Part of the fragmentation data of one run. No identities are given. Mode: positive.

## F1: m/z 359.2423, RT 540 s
major: 357.2186 359.2401
minor: 159.1146 174.1316 181.1053 202.1257 215.1878 217.1024 255.1247 273.1705 283.1543 285.1707 297.2534 303.1822 310.2612 317.1757 331.0999

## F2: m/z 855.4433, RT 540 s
major: 323.1466 324.1560 337.1611 437.2077 523.2482 537.2668 541.2527 641.3170 853.3917 855.4358
minor: 223.0946 237.1086 241.1029 304.0813 341.1560 397.2650 423.1986 424.2030 427.2614 441.2115 442.2233 463.1019 464.1751 471.8566 495.2346 499.3383 511.3180 521.2987 550.4210 557.4280 637.3165 638.3192 639.3214 642.3150 741.3618 742.3666

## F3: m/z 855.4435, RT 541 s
major: 223.0950 237.1094 241.1059 323.1456 337.1622 341.1572 423.1984 437.2170 441.2069 537.2697 538.2673 541.2631 637.3134 638.3217 641.3150 737.3696 855.4347
minor: 109.1035 238.1114 325.1562 333.1953 338.1644 424.1917 433.2970 438.2184 473.3748 486.2932 522.9801 523.2491 524.2506 531.4028 535.2345 541.0508 542.2628 623.3027 642.3192

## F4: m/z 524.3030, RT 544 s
major: 231.0835 412.1720 524.2985
minor: 159.1244 173.0441 186.0471 189.1346 215.1782 217.0682 246.0667 262.1003 267.2046 274.1136 288.1514 295.0907 311.2024 372.1730 405.2620 425.1964 445.2261 485.3683 506.3121 521.3384 522.3208

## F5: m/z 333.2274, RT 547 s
major: 109.0994 113.1324 135.1158 147.0249 147.1163 151.1509 162.0471 163.0623 175.0588 186.1267 194.0853 203.0874 205.1076 224.1223 239.2373 257.2479 291.8398 293.1792 311.1880 311.2207 312.1309 312.2000 313.2769 314.2760 331.2818

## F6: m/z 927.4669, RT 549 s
major: 309.1278 409.1826 423.1949 509.2360 523.2485 527.2435 609.2874 927.4541
minor: 183.1057 209.0868 241.1040 311.1880 323.1447 327.1387 341.1578 395.1673 413.1855 424.2008 427.1925 437.2157 441.2110 495.2227 514.2268 524.2493 528.2463 541.2684 595.2665 595.4566 610.2889 613.2892 623.3060 627.2936 713.3273 723.3551 809.3892 810.3848

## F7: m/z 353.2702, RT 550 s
major: 95.0858 245.2292 351.2717 353.2674
minor: 100.0790 109.0973 111.1195 116.0322 125.0610 130.9980 147.1121 170.9996 174.9964 184.9818 187.0589 187.1483 191.1841 201.1663 203.0272 215.0442 215.0967 251.1721 301.2819 310.1440 311.1452 312.1372 313.2072 329.1627 330.1619 331.1781 331.2108 332.2186 332.9741 335.2716 350.2480 351.3148

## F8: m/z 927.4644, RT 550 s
major: 309.1298 409.1786 509.2316 513.2350 595.4564 609.2874 927.4538
minor: 223.0975 241.1026 293.1888 295.1216 323.1491 326.2727 337.1612 341.1610 395.1607 423.1942 427.1880 428.1980 437.2189 449.2978 495.2157 510.2353 523.2477 524.2603 527.2507 537.4024 592.2720 610.3024 623.3036 627.3042 628.2907 709.3355 713.3254 749.8321 810.3992

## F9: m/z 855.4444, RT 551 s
major: 223.0945 323.1481 337.1630 341.1577 423.2001 437.2144 441.2102 537.2668 541.2613 637.3201 641.3135 855.4360
minor: 224.0998 237.1081 241.1060 324.1508 338.1710 342.1598 424.2023 438.2175 439.2216 442.2137 523.2521 524.2520 525.2564 538.2714 542.2635 543.2698 623.3041 638.3223 639.3312 642.3242 737.3709 738.3702 741.3697 742.3683

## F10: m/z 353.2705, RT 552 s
major: 351.2678 353.2684
minor: 131.0049 151.0092 163.1533 170.9935 173.0147 175.0616 179.1824 185.0102 185.0748 187.0003 191.1774 192.0120 203.1312 235.1441 301.2805 310.1442 311.1590 313.1409 313.2983 329.1652 331.1529 331.2218 333.2138 335.2711 337.2936 351.0536 351.1464

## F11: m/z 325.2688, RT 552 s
major: 95.0883 107.0867 111.1192 123.1168 133.0993 135.1194 137.1315 150.1354 175.1480 177.1620 191.1774 219.2127 257.0211 275.2773 287.1407 323.1640 323.2404

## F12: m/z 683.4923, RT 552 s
major: 347.2385 349.2534 353.2676 354.2683 359.2384 683.4852
minor: 335.2368 348.2499 350.2583 357.2204 360.2419 361.2534 365.2441 370.2191 371.2388 373.2565 377.2471 379.2560 515.3846 641.4165

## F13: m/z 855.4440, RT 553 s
major: 223.0932 323.1470 337.1632 341.1556 423.1994 437.2148 441.2105 537.2661 541.2618 637.3184 641.3112 855.4346
minor: 237.1103 238.1095 241.1051 324.1494 338.1671 342.1608 353.2676 424.2030 438.2151 442.2118 443.2210 521.3687 523.2498 524.2546 538.2698 539.2789 542.2676 623.2993 638.3229 642.3133 737.3704 738.3741 741.3620 742.3713

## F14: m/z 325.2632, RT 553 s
major: 95.0815 103.0185 107.0871 109.0995 121.1019 135.1163 149.1288 163.1523 164.1479 165.1630 191.1790 199.1079 203.1310 205.1950 207.2083 211.7669 221.2281 229.1578 275.2756 283.0939 300.2065 309.2221 323.1408 323.1895 323.2392 323.2833

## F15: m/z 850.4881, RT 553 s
major: 101.0600 115.0743 116.0793 173.1349 183.1033 223.0955 237.1119 241.1028 323.1448 337.1583 337.2845 341.1563 353.2629 401.2146 423.1979 437.2116 441.2111 479.3142 515.3818 523.2524 527.3166 537.2646 538.2669 541.2653 595.4601 596.4499 637.3224 641.3117 642.3181 683.5627 733.4056 734.3990 737.3754 741.3658 742.3568 850.4791

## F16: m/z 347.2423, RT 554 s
major: 175.0596 345.2246 347.2387
minor: 91.0544 107.0893 109.1004 119.0863 121.0998 131.0000 133.1013 135.1164 137.0411 147.1180 149.1354 151.0552 159.1134 162.0458 163.1464 172.1210 176.0681 177.0689 187.1484 189.0737 201.0798 201.1686 203.0883 203.1801 215.0936 215.1830 217.1011 231.1156 299.2740 307.1404 309.1466 313.2777 345.2932

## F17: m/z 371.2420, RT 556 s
major: 235.1486 311.1872 328.2569 369.2238 369.2869 371.2389
minor: 129.0731 157.1011 172.1199 189.0838 190.0809 201.1616 229.1002 231.1126 241.1996 255.1175 265.1872 281.2266 293.1720 312.1910 318.1796 323.2720 343.2929 350.7462 351.3065 354.2547 368.7002

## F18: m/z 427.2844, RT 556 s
major: 109.0995 135.1144 149.1324 189.0082 191.1998 204.0647 225.1203 285.1809 299.1841 317.1399 327.2768 334.2746 381.3084 383.2316 383.3372 384.2419 385.2531 386.2552 387.2767 401.2474 403.2589 407.2988 408.2878 409.3071 411.3153 412.3203 413.2415 424.2539 424.2926 424.3344 425.2445 425.3198
minor: 297.1713 425.1612

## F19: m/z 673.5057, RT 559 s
major: 175.0560 311.1784 313.2644 325.2370 327.2626 335.2400 336.2301 337.2573 339.1760 339.2742 343.2063 345.2149 347.2371 348.2444 349.2540 350.2559 353.2656 353.3268 359.2354 371.2370 507.4049 507.9057 515.3838 671.3014 671.3771
minor: 104.0419 210.1208 313.2053 325.2732 339.2401 341.1604 344.1926 350.7669 360.2397 365.2524 671.4766

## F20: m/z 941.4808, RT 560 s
major: 323.1494 324.1635 427.1863 523.2465 527.2538 537.2628 623.2977 627.2905 941.4716
minor: 164.1201 223.0986 224.1207 237.1043 250.1615 313.1169 337.1570 423.1966 429.9013 495.3236 497.3431 499.3586 509.2299 599.3209 599.3677 608.4630 609.2695 609.4738 611.3207 613.2346 638.3185 639.2809 723.3491 727.3352 727.3770 738.3777 939.6147

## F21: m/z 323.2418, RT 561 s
major: 107.0902 109.1013 133.1057 137.1297 145.0594 149.0241 151.1448 163.1516 177.1633 183.1202 191.1770 243.1495 275.2718 285.2780 321.2288

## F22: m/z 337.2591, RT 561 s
major: 335.2400 337.2571
minor: 83.0226 95.0872 107.0878 119.0830 123.1168 136.1209 147.1119 148.0339 161.0496 161.1351 163.0559 163.1472 165.1648 171.1286 175.1527 177.0757 177.1912 189.1637 191.0832 191.1780 197.1275 203.1754 208.1191 217.1945 223.1067 224.1309 231.2133 237.1069 277.1892 287.2696 293.1761 311.1896 312.2019 316.6917

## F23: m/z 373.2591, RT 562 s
major: 281.2268 297.1856 311.1882 333.2267 335.2368 371.2367 373.2592
minor: 94.0237 157.1049 173.1327 175.1454 176.0698 215.1849 240.2062 313.2363 317.8536 323.2784 325.4006 353.2723

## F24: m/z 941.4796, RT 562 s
major: 323.1493 337.1612 343.2243 409.1810 423.1982 427.1942 437.2174 445.2687 501.3400 509.2300 527.2484 537.2744 623.3069 628.2964 637.3188 723.3589 724.3452 941.4693
minor: 223.1022 309.1279 313.2504 403.2985 523.2491 542.2578 559.2703 567.2695 573.3657 579.3243 607.2834 612.3307 624.3033 627.3038 643.1992 737.3726 823.3995 938.1890

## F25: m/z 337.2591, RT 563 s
major: 109.1003 119.0839 147.1157 149.1347 163.1473 175.1480 203.1844 335.2402 337.2561
minor: 95.0834 105.0684 107.0854 120.0925 121.1010 123.1180 133.0994 135.1170 137.1324 140.0587 144.0909 163.0598 165.1616 166.1724 177.0732 178.1675 191.1809 199.1486 205.1316 205.1961 206.2069 214.9918 217.1973 287.2721 288.2854 289.3034 335.1873

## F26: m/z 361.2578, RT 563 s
major: 359.2391 361.2560
minor: 95.0841 109.0981 140.0493 156.0981 170.9969 173.1359 175.0533 175.1439 177.0720 186.1367 187.1419 189.0694 201.1669 203.0870 215.1785 263.1019 265.2442 267.2589 271.1545 273.1509 285.1279 312.2619 315.2351 323.2387 341.2664 345.2684

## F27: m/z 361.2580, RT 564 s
major: 109.1010 149.1322 359.2377 361.2556
minor: 105.0718 107.0898 121.1007 123.1182 133.1017 135.1221 145.0690 145.1001 154.0007 155.0910 157.1025 161.0434 163.0544 163.1486 173.1377 175.1481 179.0833 182.9932 185.1031 191.0927 203.0899 227.1739 246.1482 255.2070 271.2245 273.1653 309.2469 311.2736 313.2935 323.2323 341.2419 343.2465

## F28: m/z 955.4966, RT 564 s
major: 241.0988 423.1981 437.2142 537.2669 541.2632 542.2524 637.3191 953.4292 955.4904
minor: 319.0532 323.1448 337.1564 341.1606 359.2263 441.2044 451.3210 502.3482 538.2980 539.2464 595.3328 597.7781 603.2936 627.3264 638.3174 641.3058 642.3115 657.3139 737.3865 738.3716 742.3654 743.3040 837.4200 838.4189 841.4244 951.5975 953.8931

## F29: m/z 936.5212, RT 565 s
major: 183.1040 209.0776 223.0917 241.1037 309.1315 323.1491 337.1581 341.1553 341.2045 409.1805 410.1818 423.2005 427.1950 437.2108 441.2076 509.2262 523.2499 524.2598 527.2479 537.2689 541.2589 609.2827 623.3015 624.3016 627.2950 637.3187 638.3250 709.3571 723.3550 724.3591 727.3501 728.3588 821.4391 823.4125 827.3995 936.5182

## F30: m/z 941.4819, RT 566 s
major: 323.1468 337.1617 409.1842 423.1983 441.2093 523.2511 527.2451 541.2587 623.3018 627.2991 723.3558 941.4725
minor: 223.0937 237.1121 241.1055 309.1303 324.1502 341.1562 410.1869 424.2011 427.1936 437.2152 438.2183 509.2345 524.2571 537.2647 538.2703 609.2882 624.3088 628.3031 637.3198 641.3106 724.3597 727.3502 823.4115 827.3996

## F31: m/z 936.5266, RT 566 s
major: 101.0622 169.0862 183.1057 223.0950 301.1644 315.1793 323.1464 337.1621 337.2664 341.1556 409.1844 410.2050 423.1974 424.2035 427.1966 428.1954 437.2079 441.2143 477.3346 509.2296 523.2485 527.2511 528.2488 537.2634 538.2677 541.2628 578.2279 609.2856 623.3015 627.2964 641.3154 723.3543 727.3483 760.9441 823.4094 827.3949

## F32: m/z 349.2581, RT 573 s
major: 131.0853 347.2395 349.2549
minor: 50.0066 98.9758 107.0879 117.1316 123.1167 133.1025 135.1195 137.1322 147.1207 149.0457 149.1282 151.1520 156.9813 159.1171 161.0427 161.0869 163.1475 174.0604 175.0560 175.1476 179.0543 187.1531 189.0780 203.0880 203.1795 217.1984 229.1944 242.1177 259.1513 281.7537 299.2702 317.9454 347.1442

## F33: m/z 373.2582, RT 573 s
major: 247.2436 265.2565 371.2367 373.2539
minor: 119.0843 131.0934 133.0957 143.0932 159.1232 185.1365 187.1496 189.0724 203.0873 213.1601 215.0908 231.0146 271.1596 285.1690 316.1712 321.2121 325.2916 330.2758 335.2477 336.2391 338.2040 339.2872 340.2957 353.2525 355.2639 358.3039 370.2279

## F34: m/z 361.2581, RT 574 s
major: 177.1632 359.2384 361.2554
minor: 109.1016 119.0849 121.1024 129.0406 135.1156 147.1147 149.0435 149.1327 159.1130 160.0338 161.1321 163.0583 165.1588 171.0780 173.1307 175.0632 189.1707 191.0945 206.2041 209.1475 219.1212 229.1971 247.1529 251.1250 271.1479 288.1843 313.2898 318.0629 323.2391 337.2068 338.7623 339.2254 343.2760

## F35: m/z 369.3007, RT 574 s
major: 367.1688 367.2880 369.2964
minor: 109.0995 183.1166 185.1373 198.1381 207.1171 241.1953 285.0150 325.2034 351.3114 352.2846

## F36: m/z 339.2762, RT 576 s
major: 123.1162 337.1686 337.2567 339.2730
minor: 93.0715 95.0873 97.1012 109.1015 111.1166 119.0852 121.1014 122.1029 127.0604 135.1202 145.0761 147.1209 149.1319 150.1348 152.9947 161.1338 163.1479 169.0101 174.9918 175.1499 176.9882 189.1569 191.1788 205.1950 217.1969 231.2108 245.1039 245.2441 261.2534 287.2725 289.2928 335.8108

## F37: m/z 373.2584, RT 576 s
major: 121.0977 204.0875 335.2347 371.2397 373.2558
minor: 109.0999 118.0763 123.1096 159.1216 163.0771 168.0465 173.1338 177.0773 187.1471 239.1759 263.1684 294.1815 297.1726 333.1654 335.1501 353.2345 370.3051

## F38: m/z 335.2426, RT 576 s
major: 93.0676 105.0683 121.1009 137.1506 140.9931 149.1301 176.0654 177.0838 191.1767 225.0356 229.1445 281.2033 332.3020 333.3032 335.2398

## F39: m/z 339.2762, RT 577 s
major: 337.2552 339.2713
minor: 105.0750 107.0847 109.1030 110.1104 119.0876 123.1198 134.1061 135.1163 137.1366 149.1366 151.1360 159.1172 163.1505 177.1672 193.1933 195.9312 197.0929 199.0250 217.2013 220.2195 225.0743 231.2034 233.2279 250.1550 253.0626 287.2778 288.2773 289.2898 323.2699 337.1673

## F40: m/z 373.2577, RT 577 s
major: 171.1106 371.2360 373.2538
minor: 107.0823 133.1031 135.1156 144.0801 147.1169 155.0892 159.1200 173.1306 203.0872 213.1596 217.1022 271.2577 272.1541 323.2718 335.2385 355.2376 355.2871 371.1836

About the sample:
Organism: Cyanobacteria
Instrument: maXis
Preparation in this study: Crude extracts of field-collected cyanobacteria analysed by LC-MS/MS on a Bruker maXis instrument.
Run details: material: field-collected marine cyanobacteria crude extract; method: maXis LC-MS/MS
Title: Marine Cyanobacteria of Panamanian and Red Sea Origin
